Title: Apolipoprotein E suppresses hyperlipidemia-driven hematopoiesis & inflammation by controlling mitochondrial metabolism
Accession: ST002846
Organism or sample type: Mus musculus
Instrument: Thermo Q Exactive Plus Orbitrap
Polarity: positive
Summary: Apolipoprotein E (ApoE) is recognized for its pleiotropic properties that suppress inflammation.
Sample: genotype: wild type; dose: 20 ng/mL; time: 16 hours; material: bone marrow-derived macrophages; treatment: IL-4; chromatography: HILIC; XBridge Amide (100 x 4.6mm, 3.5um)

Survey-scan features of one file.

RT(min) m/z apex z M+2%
8.56 136.9400 2.3e8 1 -
8.56 79.9896 4.5e7 - -
8.56 193.9978 2.0e7 1 13
8.56 340.0552 8.3e6 1 13
8.59 291.9746 5.3e6 1 23
8.59 152.9349 2.0e6 - -
8.61 166.9506 6.9e6 1 12
8.61 316.9197 6.9e6 1 20
8.61 414.8965 3.0e6 1 32
8.61 389.9513 2.3e6 1 33
8.64 112.8956 4.6e7 - -
8.64 114.8930 2.3e7 - -
8.64 308.8493 1.4e7 1 58
8.64 210.8725 7.3e6 - -
8.64 406.8260 3.8e6 1 72
8.64 212.8699 3.5e6 - -
8.64 136.9358 2.6e6 - -
8.64 724.7999 2.5e6 1 61
8.64 116.8907 2.4e6 - -
8.64 504.8033 2.3e6 1 75
8.64 312.8445 1.7e6 - -
8.64 264.9275 1.6e6 - -
8.67 136.9400 3.1e8 1 15
8.67 234.9169 1.8e8 1 22
8.67 332.8936 9.4e7 1 29
8.67 79.9896 8.1e7 1 9
8.67 430.8705 2.5e7 1 32
8.67 528.8477 1.2e7 1 41
8.67 626.8234 6.1e6 1 50
8.67 238.9131 2.8e6 1 -
8.67 336.8894 2.7e6 1 -
8.67 196.9611 1.6e6 - -
8.67 140.9362 1.6e6 - -
8.70 136.9456 1.9e6 - -
8.72 495.8642 6.4e6 1 40
8.72 593.8408 3.7e6 1 50
8.72 691.8163 2.9e6 1 60
8.72 373.8425 1.9e6 - -
8.75 299.9103 4.3e7 1 21
8.75 397.8870 1.6e7 1 29
8.75 275.8660 2.9e6 - -
8.75 658.8337 1.7e6 1 50
8.75 277.8632 1.7e6 - -
8.78 201.9335 1.3e8 1 16
8.78 462.8806 4.9e6 1 36
8.78 560.8570 2.9e6 1 44
8.81 163.9776 7.5e7 1 5
8.81 364.9035 1.8e7 1 24
8.81 326.9478 8.7e6 - -
8.81 414.0066 7.4e6 - -
8.81 205.9614 5.5e6 - -
8.81 451.9623 4.6e6 - -
8.81 489.9185 3.6e6 - -
8.81 527.8744 3.0e6 - -
8.83 126.0219 3.1e8 1 5
8.83 143.0484 2.3e7 1 5
8.83 251.0364 2.2e7 1 7
8.83 167.0483 1.7e7 1 3
8.83 218.9430 1.5e7 1 14
8.83 64.0158 9.3e6 - -
8.83 283.9365 7.4e6 - -
8.83 116.0705 6.7e6 1 -
8.83 127.0251 6.7e6 - -
8.83 348.9297 6.3e6 - -
8.83 105.0422 6.1e6 - -
8.83 376.0505 3.9e6 - -
8.83 539.0215 2.8e6 - -
8.83 127.0212 2.2e6 - -
8.83 381.9131 1.9e6 - -
8.83 446.9067 1.6e6 - -
8.83 473.9445 1.6e6 - -
8.86 185.9596 5.6e7 1 5
8.86 120.9662 2.3e7 - -
8.86 267.9627 1.2e7 - -
8.86 398.0324 4.9e6 - -
8.86 189.9874 4.6e6 - -
8.86 310.9739 4.2e6 - -
8.86 300.9458 4.2e6 - -
8.86 273.0184 2.3e6 - -
8.86 96.9217 1.9e6 - -
8.86 122.9643 1.7e6 - -
8.89 169.9856 1.1e8 1 4
8.89 148.0037 5.6e7 1 4
8.89 284.9720 3.1e7 1 7
8.89 202.9691 3.0e7 1 7
8.89 211.0121 1.7e7 1 4
8.89 316.9818 1.5e7 - -
8.89 174.0136 1.3e7 - -
8.89 366.9747 1.1e7 1 -
8.89 295.0000 1.1e7 - -
8.89 398.9847 8.8e6 - -
8.89 349.9653 7.1e6 - -
8.89 480.9878 5.1e6 - -
8.89 189.0301 4.7e6 - -
8.89 562.9905 3.9e6 - -
8.89 431.9682 3.3e6 - -
8.89 215.0401 3.1e6 - -
8.89 227.9441 2.1e6 - -
8.89 160.0343 2.0e6 - -
8.91 146.0187 6.7e7 - -
8.91 251.9887 5.3e7 1 4
8.91 333.9914 3.9e7 1 4
8.91 415.9944 2.2e7 1 3
8.91 497.9977 1.4e7 1 4
8.91 256.0166 7.8e6 - -
8.91 162.9508 6.4e6 - -
8.91 80.9478 6.3e6 - -
8.91 338.0193 5.0e6 - -
8.91 448.9779 4.8e6 1 -
8.91 135.0027 2.9e6 - -
8.91 420.0229 2.8e6 - -
8.91 644.9931 2.8e6 - -
8.91 530.9811 2.7e6 - -
8.91 502.0255 2.0e6 - -
8.91 726.9954 1.8e6 - -
8.91 309.9471 1.6e6 - -
8.94 244.9539 1.7e7 1 30
8.94 580.0002 1.1e7 1 -
8.94 326.9567 8.0e6 1 31
8.94 662.0029 6.8e6 1 -
8.94 408.9596 5.3e6 1 31
8.94 744.0054 5.2e6 1 8
8.94 165.0134 3.8e6 - -
8.94 826.0085 3.4e6 1 -
8.94 254.9828 2.2e6 - -
8.94 164.9479 1.9e6 - -
8.94 82.9448 1.9e6 - -
8.97 490.9629 4.1e6 1 35
8.97 572.9656 3.2e6 1 30
8.97 187.0039 1.8e6 - -
9.00 105.0422 1.2e8 - -
9.00 654.9681 2.1e6 1 -
9.00 736.9706 1.6e6 1 35
9.02 186.9865 3.8e6 - -
9.05 64.0159 2.2e8 - -
9.05 597.0102 8.1e7 1 -
9.05 146.0188 7.7e7 - -
9.05 680.0152 1.0e7 - -
9.05 228.0218 9.9e6 1 -
9.05 105.9955 5.4e6 - -
9.05 435.0089 4.4e6 - -
9.05 353.0055 4.3e6 - -
9.05 66.3336 3.2e6 - -
9.05 350.9787 1.9e6 - -
9.05 66.3326 1.6e6 - -
9.08 789.9904 1.8e6 - -
9.10 762.0177 8.7e6 - -
9.10 104.9883 2.1e6 - -
9.13 843.0172 2.9e7 - -
9.13 802.0162 9.2e6 - -
9.13 720.5153 3.8e6 - -
9.16 720.0136 9.7e6 - -
9.16 517.0122 4.0e6 - -
9.16 681.0166 2.8e6 - -
9.16 638.5126 2.7e6 2 -
9.19 104.9884 2.0e6 - -
9.21 64.0160 2.3e8 1 -
9.27 186.9917 8.0e6 - -
9.27 884.5205 2.3e6 1 -
9.29 146.0188 7.4e7 - -
9.29 843.5187 3.8e6 1 -
9.32 64.0159 2.4e8 - -
9.32 269.0136 2.2e6 - -
9.35 748.9886 1.7e6 2 -
9.38 761.0145 4.5e7 - -
9.38 638.0108 8.4e6 - -
9.38 844.0205 7.1e6 - -
9.38 104.9883 2.0e6 - -
9.38 803.0192 1.7e6 - -
9.40 146.0188 7.4e7 1 -
9.40 271.0025 5.8e6 - -
9.40 802.5180 4.1e6 - -
9.40 763.0195 2.2e6 - -
9.43 64.0159 2.3e8 - -
9.43 761.5157 4.2e6 1 -
9.43 679.5135 3.4e6 1 -
9.43 556.0085 2.3e6 - -
9.43 597.5116 1.6e6 - -
9.46 105.0422 1.3e8 1 -
9.46 679.0119 6.0e7 - -
9.46 884.0190 5.5e6 - -
9.46 599.0150 3.2e6 1 -
9.46 66.3336 3.1e6 - -
9.46 75.4450 2.2e6 - -
9.46 721.0171 1.8e6 - -
9.46 82.0263 1.7e6 - -
9.48 64.0159 2.4e8 - -
9.57 105.0422 1.2e8 - -
9.65 186.9883 3.8e6 - -
9.65 186.9839 1.5e6 - -
9.73 399.9997 2.9e6 1 -
9.73 482.0030 2.3e6 1 -
9.76 153.9908 5.8e6 - -
9.76 235.9939 5.0e6 - -
9.76 317.9966 4.8e6 1 -
9.78 564.0056 2.1e6 - -
9.81 134.0188 1.6e7 1 -
9.81 132.0767 8.9e6 1 -
9.81 544.0342 4.6e6 1 -
9.81 626.0358 3.5e6 1 -
